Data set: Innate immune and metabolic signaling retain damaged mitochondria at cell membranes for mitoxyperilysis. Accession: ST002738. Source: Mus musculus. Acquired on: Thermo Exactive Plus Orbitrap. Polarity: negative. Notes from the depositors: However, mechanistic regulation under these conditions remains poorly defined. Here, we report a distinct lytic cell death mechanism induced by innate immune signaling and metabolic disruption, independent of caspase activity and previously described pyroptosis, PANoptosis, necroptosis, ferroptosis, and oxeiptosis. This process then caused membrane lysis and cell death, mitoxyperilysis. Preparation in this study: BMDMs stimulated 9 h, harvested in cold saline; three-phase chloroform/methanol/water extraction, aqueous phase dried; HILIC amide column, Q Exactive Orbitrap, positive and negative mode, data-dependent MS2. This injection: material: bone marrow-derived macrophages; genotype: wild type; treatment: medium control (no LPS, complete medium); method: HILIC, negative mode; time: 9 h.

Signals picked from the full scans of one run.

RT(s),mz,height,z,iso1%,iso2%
1388,112.0404,4.5e4,-,-,-
1388,120.0203,3.1e4,-,-,-
1391,110.0360,6.6e4,-,-,-
1391,140.0465,6.4e4,-,-,-
1391,119.0250,4.0e4,-,-,-
1393,123.0200,5.8e4,-,-,-
1393,115.0512,5.0e4,-,-,-
1393,126.0309,3.6e4,-,-,-
1393,135.0200,2.6e4,-,-,-
1396,92.0253,2.8e5,1,3,-
1396,107.0251,2.5e5,1,4,-
1396,122.0360,1.7e5,-,-,-
1396,137.0356,1.1e5,1,6,-
1396,155.0462,7.4e4,-,-,-
1396,210.9099,7.1e4,-,-,-
1396,238.9686,5.8e4,-,-,-
1396,139.0513,5.0e4,-,-,-
1396,101.0356,3.9e4,-,-,-
1396,93.0093,3.1e4,-,-,-
1396,143.0461,2.8e4,-,-,-
1398,86.0246,4.5e5,-,-,-
1398,113.0357,3.2e5,1,3,-
1398,111.0200,2.8e5,-,-,-
1398,95.0251,2.7e5,-,-,-
1398,97.0407,2.6e5,-,-,-
1398,82.0296,2.3e5,-,-,-
1398,125.0357,2.2e5,-,-,-
1398,100.0040,2.1e5,-,-,-
1398,99.0200,2.0e5,-,-,-
1398,65.9981,2.0e5,-,-,-
1398,108.0203,1.1e5,-,-,-
1398,69.0090,8.2e4,-,-,-
1398,141.0305,8.1e4,-,-,-
1398,138.0309,7.2e4,-,-,-
1398,129.0306,6.6e4,-,-,-
1398,110.0247,4.7e4,-,-,-
1398,153.0305,4.6e4,-,-,-
1398,150.0308,4.0e4,-,-,-
1398,166.0622,3.7e4,-,-,-
1398,126.0196,3.5e4,-,-,-
